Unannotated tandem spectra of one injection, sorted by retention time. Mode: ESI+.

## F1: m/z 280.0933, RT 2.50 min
m/z, RA
92.050, 359
93.055, 43
98.975, 37
108.044, 567
109.048, 43
110.060, 43
122.071, 70
123.079, 39
124.087, 999
125.090, 74
153.055, 53
154.062, 39
156.012, 452
185.081, 58
186.034, 167
204.044, 526
205.046, 49
213.114, 200

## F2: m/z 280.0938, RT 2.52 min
m/z, RA
92.050, 340
93.055, 44
95.061, 41
108.045, 593
109.047, 51
110.060, 46
122.072, 87
123.079, 33
124.087, 999
125.071, 41
125.089, 75
156.012, 490
157.014, 35
185.081, 35
186.033, 182
204.044, 519
205.046, 50
213.114, 189

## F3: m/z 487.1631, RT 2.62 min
m/z, RA
209.079, 375
210.085, 30
241.141, 90
251.126, 63
261.067, 43
267.120, 64
301.074, 999
302.077, 149
303.071, 44

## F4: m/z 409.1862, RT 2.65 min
m/z, RA
181.053, 17
199.063, 41
209.079, 52
217.076, 96
225.043, 80
225.110, 38
233.072, 19
237.108, 21
241.142, 26
243.055, 190
261.065, 213
279.091, 20
301.075, 18
391.194, 548
392.198, 137
393.201, 22
407.191, 80
409.191, 999

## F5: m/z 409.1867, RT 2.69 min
m/z, RA
123.081, 14
147.118, 15
158.997, 18
223.097, 14
237.108, 18
261.067, 17
323.121, 18
341.130, 15
347.167, 15
391.195, 411
392.199, 60
407.191, 111
409.187, 999

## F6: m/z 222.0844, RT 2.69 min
m/z, RA
96.069, 159
98.976, 272
105.068, 62
106.066, 114
109.075, 108
116.986, 119
120.081, 61
121.090, 87
123.046, 61
132.083, 64
147.072, 113
156.974, 72
165.078, 61
174.987, 110
176.983, 64
179.155, 348
204.139, 163
207.150, 999

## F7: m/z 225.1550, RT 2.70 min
m/z, RA
95.061, 86
96.069, 190
109.076, 158
110.084, 52
123.090, 45
138.966, 37
156.973, 39
174.985, 92
179.155, 325
180.159, 33
184.970, 58
207.150, 999
208.152, 93

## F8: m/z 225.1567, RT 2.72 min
m/z, RA
95.061, 106
96.068, 253
109.076, 137
110.083, 35
174.986, 46
179.155, 325
180.160, 50
184.971, 37
207.150, 999
208.154, 111

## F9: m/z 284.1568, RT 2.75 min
m/z, RA
98.974, 55
177.140, 271
191.155, 196
197.048, 39
205.133, 43
215.059, 70
219.150, 64
223.146, 42
233.069, 47
235.145, 138
237.161, 142
238.166, 38
247.143, 176
253.152, 59
265.143, 999
266.147, 152
282.141, 82
284.156, 243

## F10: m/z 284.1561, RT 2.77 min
m/z, RA
84.961, 39
107.051, 36
135.082, 35
153.054, 32
163.073, 32
167.071, 181
197.049, 34
215.061, 95
233.071, 76
247.134, 64
265.143, 999
266.146, 200
267.171, 47
282.139, 130
284.157, 434

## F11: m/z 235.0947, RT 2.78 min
m/z, RA
95.085, 220
98.975, 297
107.085, 202
116.987, 299
123.080, 187
133.102, 206
137.060, 215
139.037, 213
139.073, 209
143.040, 215
147.029, 189
149.097, 266
179.070, 204
189.047, 202
198.929, 999
216.943, 900
233.066, 193
235.094, 257

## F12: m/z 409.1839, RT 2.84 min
m/z, RA
349.184, 327
350.185, 48
407.191, 999
409.186, 359

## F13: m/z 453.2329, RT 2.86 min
m/z, RA
181.051, 41
225.108, 32
239.128, 50
251.126, 38
265.110, 33
265.144, 34
267.158, 50
281.139, 48
283.151, 54
285.105, 23
435.222, 735
436.226, 163
451.217, 323
453.233, 999

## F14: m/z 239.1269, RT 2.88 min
m/z, RA
105.035, 273
105.070, 76
111.079, 103
123.081, 96
135.082, 69
159.034, 65
163.074, 82
171.034, 69
179.003, 62
179.037, 65
189.045, 59
215.060, 83
221.113, 66
221.164, 120
236.953, 66
237.117, 87
237.167, 82
239.127, 999

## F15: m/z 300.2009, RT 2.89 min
m/z, RA
98.975, 164
99.044, 165
102.092, 408
123.117, 217
145.049, 242
149.056, 157
181.050, 999
185.048, 148
202.109, 484
203.060, 265
216.125, 189
230.931, 146
231.055, 298
235.028, 142
237.028, 190
249.065, 142
280.176, 151
298.176, 428

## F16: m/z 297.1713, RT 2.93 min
m/z, RA
102.091, 176
123.117, 117
191.155, 100
195.033, 186
202.109, 175
213.044, 523
216.124, 72
219.150, 77
231.056, 961
233.165, 136
237.163, 103
249.066, 578
261.162, 179
279.171, 465
295.046, 75
295.116, 80
295.153, 293
297.171, 999

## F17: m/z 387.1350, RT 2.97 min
m/z, RA
195.034, 129
213.045, 460
214.048, 43
231.055, 999
232.058, 72
249.066, 709
250.070, 62
385.230, 36
387.135, 37

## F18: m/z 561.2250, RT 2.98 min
m/z, RA
213.044, 129
231.055, 415
232.059, 37
249.066, 559
250.069, 56
387.135, 999
388.138, 176
389.141, 36
405.145, 38

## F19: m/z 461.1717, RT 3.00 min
m/z, RA
181.050, 39
195.035, 37
213.044, 220
225.112, 34
229.075, 51
231.055, 524
232.059, 54
233.077, 41
247.089, 89
249.066, 575
250.070, 45
251.127, 49
277.103, 40
287.083, 490
288.086, 57
305.092, 999
306.096, 167
442.194, 41

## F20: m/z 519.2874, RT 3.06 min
m/z, RA
199.066, 171
215.060, 73
217.076, 517
218.079, 44
233.071, 102
235.087, 896
236.090, 88
267.159, 98
277.106, 36
283.152, 37
357.160, 138
359.177, 999
360.180, 191
361.181, 33

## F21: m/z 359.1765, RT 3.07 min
m/z, RA
181.055, 106
199.066, 421
200.070, 33
215.061, 75
217.076, 988
218.080, 83
233.071, 117
235.087, 999
236.090, 75

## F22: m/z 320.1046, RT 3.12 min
m/z, RA
98.976, 999
105.070, 230
116.987, 449
135.056, 235
151.044, 227
158.998, 218
159.083, 466
167.072, 990
177.008, 323
181.051, 688
187.074, 282
189.090, 240
215.025, 261
215.059, 256
217.081, 227
233.074, 294
249.114, 307
305.140, 430

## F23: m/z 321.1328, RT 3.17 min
m/z, RA
98.976, 100
102.092, 102
136.075, 117
137.061, 143
150.093, 121
179.003, 125
197.014, 159
203.081, 104
215.026, 215
255.094, 125
261.103, 159
301.157, 272
303.125, 123
304.195, 134
305.137, 761
319.121, 101
319.167, 220
321.134, 999

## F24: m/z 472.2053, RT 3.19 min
m/z, RA
158.085, 40
171.093, 52
172.099, 14
181.050, 13
225.104, 16
265.142, 18
267.157, 38
362.237, 13
390.231, 54
408.244, 37
409.245, 15
426.199, 34
454.195, 413
455.198, 121
456.194, 34
472.205, 999

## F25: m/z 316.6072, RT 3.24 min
m/z, RA
98.976, 672
105.034, 347
110.976, 371
116.987, 285
128.987, 207
149.061, 999
151.040, 409
159.082, 456
167.072, 703
177.056, 204
181.050, 429
187.076, 541
204.081, 240
219.103, 286
229.078, 214
231.102, 266
247.088, 284
249.114, 850

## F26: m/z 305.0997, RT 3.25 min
m/z, RA
98.976, 182
110.977, 220
128.989, 153
151.042, 95
153.056, 124
167.069, 256
181.051, 999
182.055, 222
211.066, 113
213.081, 91
219.021, 166
229.078, 346
231.094, 139
237.030, 136
247.088, 698
249.112, 148
275.081, 172
289.143, 196

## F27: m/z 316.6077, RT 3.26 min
m/z, RA
98.976, 819
105.034, 278
110.977, 395
116.987, 292
128.988, 403
146.999, 236
149.062, 999
151.040, 295
159.082, 514
167.071, 920
181.053, 621
181.089, 228
187.077, 352
204.080, 221
219.103, 314
229.041, 244
231.102, 247
249.115, 809

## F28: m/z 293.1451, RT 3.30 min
m/z, RA
98.976, 683
116.986, 284
133.102, 565
137.098, 496
140.987, 429
143.002, 274
158.999, 530
161.067, 296
177.008, 401
189.045, 336
197.012, 292
207.056, 415
215.025, 333
233.072, 356
251.081, 390
277.098, 330
291.124, 412
293.142, 999

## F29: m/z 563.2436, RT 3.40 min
m/z, RA
227.062, 62
245.072, 163
263.083, 213
267.160, 132
301.099, 518
302.104, 66
319.110, 999
320.113, 134
321.129, 36
563.244, 80

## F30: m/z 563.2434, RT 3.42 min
m/z, RA
227.062, 68
245.072, 184
263.083, 254
267.160, 67
301.099, 514
302.102, 64
319.110, 999
320.113, 135
321.130, 35
563.245, 59

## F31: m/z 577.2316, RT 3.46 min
m/z, RA
245.073, 55
263.083, 118
265.144, 79
291.124, 206
292.128, 36
293.138, 39
305.138, 74
307.155, 387
308.158, 61
321.131, 40
323.147, 35
335.149, 44
337.109, 79
347.148, 34
393.194, 122
415.168, 82
416.171, 79
577.231, 999

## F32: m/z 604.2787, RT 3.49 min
m/z, RA
227.062, 108
245.073, 303
263.083, 439
264.086, 44
415.169, 999
416.172, 200
417.174, 41
433.179, 34

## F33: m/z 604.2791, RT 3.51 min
m/z, RA
227.062, 107
245.073, 308
246.076, 30
263.083, 434
264.087, 44
415.169, 999
416.173, 201
417.173, 41
433.180, 34

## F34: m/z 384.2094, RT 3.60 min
m/z, RA
98.976, 258
107.050, 966
158.998, 268
177.009, 248
181.052, 196
185.051, 167
225.046, 201
231.092, 402
249.104, 417
291.092, 228
301.101, 182
365.195, 260
381.194, 196
381.225, 167
381.701, 160
382.199, 285
382.232, 185
384.211, 999

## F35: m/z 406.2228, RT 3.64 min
m/z, RA
89.062, 118
133.087, 110
163.029, 30
177.113, 66
189.045, 38
207.057, 40
218.103, 38
225.149, 81
233.077, 95
251.084, 50
277.099, 48
381.201, 29
389.206, 53
391.213, 55
403.213, 152
403.718, 253
404.216, 70
406.224, 999

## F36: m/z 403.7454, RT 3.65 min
m/z, RA
89.060, 783
105.035, 748
133.087, 674
149.060, 303
177.114, 449
196.090, 334
197.014, 370
207.056, 362
215.025, 376
218.102, 290
233.080, 999
251.083, 670
267.055, 336
277.100, 414
285.069, 460
321.124, 331
381.202, 616
402.233, 304

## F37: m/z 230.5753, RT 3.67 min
m/z, RA
77.040, 108
95.050, 116
100.992, 46
105.035, 999
106.039, 106
117.003, 80
119.003, 45
145.020, 59
149.062, 380
150.065, 54
160.994, 379
163.030, 88
179.004, 636
180.008, 55
197.015, 915
198.019, 82
215.026, 952
216.029, 77

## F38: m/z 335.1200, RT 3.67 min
m/z, RA
105.035, 868
106.039, 64
145.019, 118
149.062, 190
160.994, 157
163.030, 207
179.004, 287
181.041, 103
197.015, 410
207.057, 172
215.026, 453
225.068, 75
230.074, 999
249.047, 102
267.058, 416
268.061, 51
285.069, 425
286.073, 50

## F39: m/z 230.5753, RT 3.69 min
m/z, RA
77.040, 113
95.050, 112
100.992, 43
105.035, 999
106.039, 100
117.003, 59
119.003, 48
145.019, 55
149.062, 372
150.066, 59
160.994, 354
163.030, 95
179.004, 603
180.008, 54
197.015, 892
198.019, 81
215.026, 914
216.030, 87

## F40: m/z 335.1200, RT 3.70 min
m/z, RA
105.035, 820
106.039, 65
145.019, 112
149.062, 176
160.994, 154
163.030, 203
179.004, 289
181.041, 104
197.015, 408
207.057, 170
215.026, 442
225.068, 76
230.074, 999
249.047, 109
267.058, 404
268.061, 46
285.069, 404
286.072, 48

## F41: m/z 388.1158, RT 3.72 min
m/z, RA
105.035, 474
125.061, 67
149.062, 197
153.058, 137
160.993, 178
163.030, 172
179.004, 306
181.052, 999
182.053, 95
185.084, 108
197.015, 406
215.025, 519
230.073, 142
249.048, 81
267.059, 233
268.062, 58
283.123, 61
285.070, 404

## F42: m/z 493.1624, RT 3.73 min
m/z, RA
123.043, 556
151.042, 641
179.004, 257
181.052, 740
185.083, 280
197.014, 349
215.025, 374
233.082, 517
267.058, 692
279.143, 404
281.140, 943
283.090, 311
283.153, 211
285.069, 881
297.152, 373
301.101, 999
303.034, 350
319.111, 240

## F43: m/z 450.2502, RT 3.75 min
m/z, RA
89.061, 60
133.088, 61
144.079, 50
151.039, 25
177.114, 47
181.051, 47
229.078, 25
233.079, 64
247.088, 40
251.083, 34
277.103, 37
289.107, 44
301.099, 85
433.224, 27
447.241, 303
447.744, 164
448.246, 73
450.250, 999

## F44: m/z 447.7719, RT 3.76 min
m/z, RA
89.060, 664
133.087, 789
144.078, 244
177.114, 399
181.052, 413
229.079, 378
233.080, 999
234.082, 519
235.090, 310
247.088, 495
251.083, 328
277.102, 426
289.109, 364
301.099, 552
303.115, 306
425.227, 355
445.194, 238
445.243, 304

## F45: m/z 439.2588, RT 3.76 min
m/z, RA
89.061, 110
133.088, 137
181.052, 153
191.148, 55
229.077, 88
231.103, 226
233.081, 999
234.084, 59
247.091, 108
283.085, 80
285.122, 138
286.125, 56
287.116, 87
301.100, 425
319.110, 107
421.277, 56
436.244, 87
437.257, 695

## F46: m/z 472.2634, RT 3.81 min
m/z, RA
89.061, 86
133.087, 132
151.040, 72
181.052, 62
233.082, 181
245.076, 85
257.070, 80
261.109, 126
263.085, 67
263.128, 62
265.146, 100
275.082, 109
277.099, 102
469.217, 160
469.254, 322
469.757, 116
470.287, 129
472.265, 999

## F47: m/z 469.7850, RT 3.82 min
m/z, RA
89.061, 131
133.088, 171
229.078, 87
233.081, 103
257.073, 130
261.111, 94
265.145, 96
267.094, 75
275.084, 194
293.160, 87
344.183, 76
351.154, 79
449.217, 82
449.254, 152
451.269, 78
467.270, 999
468.239, 179
468.270, 267

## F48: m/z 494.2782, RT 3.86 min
m/z, RA
89.061, 78
133.088, 140
137.098, 47
181.050, 61
191.148, 61
211.145, 59
233.081, 102
249.151, 63
265.147, 77
267.161, 91
281.141, 47
283.056, 55
353.134, 49
381.195, 61
491.269, 191
491.773, 64
492.270, 140
494.278, 999

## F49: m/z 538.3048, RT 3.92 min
m/z, RA
89.061, 32
133.088, 42
144.078, 31
166.093, 17
177.115, 33
181.052, 22
221.139, 13
277.105, 19
295.153, 14
301.101, 12
309.176, 15
323.152, 40
477.256, 30
535.297, 111
535.799, 62
536.298, 37
536.799, 16
538.305, 999

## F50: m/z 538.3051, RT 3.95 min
m/z, RA
89.062, 140
133.088, 245
177.113, 97
181.055, 116
237.114, 267
259.090, 132
261.109, 84
277.098, 193
279.164, 88
281.175, 98
295.154, 89
323.148, 131
323.184, 115
325.167, 105
337.107, 96
535.297, 332
536.297, 166
538.308, 999

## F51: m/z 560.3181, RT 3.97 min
m/z, RA
89.062, 51
133.089, 74
144.079, 33
166.093, 23
177.115, 35
181.052, 23
237.113, 22
277.100, 47
305.141, 32
335.186, 33
337.109, 47
349.168, 42
349.204, 42
351.219, 22
557.309, 104
557.812, 64
558.314, 28
560.319, 999

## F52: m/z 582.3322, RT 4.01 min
m/z, RA
89.061, 36
133.088, 63
144.079, 24
166.093, 21
177.114, 40
181.053, 11
188.107, 10
221.144, 10
243.093, 10
249.152, 11
261.106, 23
267.158, 13
337.108, 11
411.209, 16
579.327, 84
579.822, 37
580.332, 36
582.333, 999

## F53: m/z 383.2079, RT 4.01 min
m/z, RA
123.043, 34
179.134, 46
209.120, 35
243.094, 33
247.091, 35
247.116, 31
261.104, 30
262.221, 94
290.216, 999
291.220, 207
308.227, 246
309.230, 45
364.254, 45
381.195, 72
381.228, 74
383.210, 140

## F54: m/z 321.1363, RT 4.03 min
m/z, RA
95.087, 127
107.051, 75
119.085, 88
123.044, 176
185.086, 85
203.097, 101
211.070, 70
215.108, 74
221.111, 108
229.078, 127
247.088, 139
259.098, 170
305.180, 176
306.211, 94
319.115, 70
319.157, 122
319.203, 124
321.136, 999

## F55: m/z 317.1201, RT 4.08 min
m/z, RA
97.032, 107
98.977, 416
105.035, 232
107.050, 999
116.988, 162
133.067, 210
134.097, 112
149.062, 689
158.999, 299
177.009, 197
182.999, 111
189.010, 126
201.010, 259
211.079, 124
219.021, 206
249.031, 130
267.093, 113
315.182, 696

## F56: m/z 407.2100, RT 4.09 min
m/z, RA
167.071, 31
191.158, 27
219.152, 142
223.099, 41
233.118, 82
237.164, 371
238.163, 29
245.075, 23
251.129, 521
252.132, 87
265.144, 48
291.163, 29
293.141, 74
294.141, 26
389.200, 163
390.202, 24
405.196, 265
407.211, 999

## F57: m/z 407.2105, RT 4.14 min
m/z, RA
167.071, 42
191.157, 66
219.153, 284
233.118, 131
237.164, 596
238.166, 58
249.112, 38
251.129, 999
252.133, 91
265.146, 94
293.141, 179
294.143, 43
309.171, 41
389.202, 117
390.204, 35
405.195, 226
405.231, 184
407.211, 814

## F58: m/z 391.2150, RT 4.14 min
m/z, RA
111.047, 25
125.098, 40
137.062, 20
171.105, 25
203.095, 23
223.145, 18
227.132, 94
235.096, 29
245.143, 30
251.129, 75
333.174, 35
373.205, 137
374.206, 22
389.198, 111
389.256, 604
391.216, 999

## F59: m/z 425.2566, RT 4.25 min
m/z, RA
123.044, 19
139.079, 27
163.077, 38
209.122, 16
221.115, 15
247.092, 19
267.123, 54
271.089, 44
287.122, 17
289.101, 52
307.156, 20
351.219, 18
405.228, 15
422.231, 24
423.208, 98
423.242, 240
423.289, 33
425.257, 999

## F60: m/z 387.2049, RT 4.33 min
m/z, RA
93.069, 467
95.088, 483
105.034, 477
107.086, 573
111.082, 714
123.083, 567
125.097, 541
135.082, 464
149.099, 605
157.090, 637
175.100, 487
189.114, 736
209.120, 467
245.071, 483
247.088, 519
277.099, 557
385.220, 999
385.250, 704

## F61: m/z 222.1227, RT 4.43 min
m/z, RA
98.976, 289
110.977, 256
112.992, 377
128.986, 262
131.003, 999
137.029, 256
139.009, 247
149.015, 916
155.039, 217
167.027, 297
185.051, 228
189.046, 274
193.041, 229
195.072, 361
199.069, 227
203.062, 313
213.083, 888
217.078, 278

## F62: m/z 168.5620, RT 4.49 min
m/z, RA
56.966, 59
77.040, 277
81.035, 34
84.961, 380
95.050, 329
102.971, 64
105.037, 999
106.039, 118
110.978, 39
112.992, 81
115.008, 219
131.003, 146
133.019, 111
142.986, 44
147.037, 35
149.015, 75
151.025, 67

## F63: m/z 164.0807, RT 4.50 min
m/z, RA
77.040, 169
95.051, 197
105.036, 999
106.040, 76

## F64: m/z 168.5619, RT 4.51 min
m/z, RA
56.968, 75
77.040, 359
78.045, 35
84.960, 239
95.050, 206
96.997, 42
102.971, 65
105.035, 999
106.049, 86
112.993, 134
115.008, 196
131.003, 87
133.018, 162
149.015, 57
151.032, 65

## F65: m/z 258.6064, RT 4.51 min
m/z, RA
77.040, 46
95.050, 53
105.035, 999
106.038, 89
131.003, 40
160.993, 300
163.077, 309
164.080, 46
179.004, 588
180.008, 48
191.062, 48
193.019, 63
197.015, 806
198.019, 74
211.030, 63
215.025, 811
216.029, 84
233.036, 45

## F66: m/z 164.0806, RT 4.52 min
m/z, RA
77.040, 195
95.050, 201
105.036, 999
106.039, 71

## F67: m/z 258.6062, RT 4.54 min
m/z, RA
95.050, 54
105.035, 999
106.038, 101
112.992, 49
123.082, 52
131.003, 52
133.019, 70
160.993, 343
163.077, 279
179.004, 599
180.007, 48
193.020, 60
197.015, 912
198.017, 80
211.030, 80
215.025, 956
216.028, 78
229.041, 53

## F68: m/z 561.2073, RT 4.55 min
m/z, RA
160.993, 59
179.003, 110
197.014, 182
215.025, 229
255.057, 45
261.113, 163
277.079, 59
295.090, 340
296.093, 46
313.099, 350
314.102, 43
321.172, 65
323.084, 999
323.151, 50
323.186, 55
324.088, 151
341.095, 475
342.098, 73

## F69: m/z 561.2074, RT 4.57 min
m/z, RA
160.994, 64
179.004, 129
197.014, 209
215.025, 231
237.046, 33
255.057, 44
261.114, 100
277.079, 80
295.089, 435
296.091, 69
313.100, 372
314.104, 60
321.171, 37
323.084, 999
324.088, 170
341.095, 563
342.098, 89
515.204, 41

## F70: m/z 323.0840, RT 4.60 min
m/z, RA
160.994, 289
179.004, 629
180.009, 32
197.014, 863
198.018, 65
215.025, 999
216.030, 64
233.037, 57
277.079, 31
295.088, 90
313.100, 50

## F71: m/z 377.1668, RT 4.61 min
m/z, RA
105.034, 264
145.072, 85
160.993, 142
179.004, 303
191.061, 98
197.014, 431
197.086, 274
206.091, 110
209.072, 109
215.025, 515
216.028, 45
255.056, 44
258.105, 999
259.109, 60
277.079, 134
295.089, 515
296.092, 61
313.100, 261

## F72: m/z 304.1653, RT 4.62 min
m/z, RA
105.035, 422
160.993, 338
179.004, 606
191.061, 224
197.014, 911
209.073, 128
213.082, 161
215.025, 999
229.078, 165
231.094, 347
243.093, 115
247.089, 243
251.099, 332
269.109, 897
270.113, 110
271.126, 136
287.121, 844
295.089, 231

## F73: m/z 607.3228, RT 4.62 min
m/z, RA
269.109, 76
287.120, 75
351.188, 97
369.200, 469
370.203, 95
387.210, 999
388.213, 201
389.215, 30
607.324, 87

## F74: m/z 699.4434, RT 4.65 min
m/z, RA
351.187, 41
353.233, 37
367.212, 55
369.199, 509
370.203, 102
387.210, 999
388.214, 207
389.214, 38
699.444, 153

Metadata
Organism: Homo sapiens
MS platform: impact
Method: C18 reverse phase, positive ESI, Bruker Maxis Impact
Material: feces
Clinical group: healthy
Extract: methanol-water (1:1)
Dataset: SEED Grants - - Fecal
Keywords: GNPS, SEED Grants, Metabolomics, Fecal
Repository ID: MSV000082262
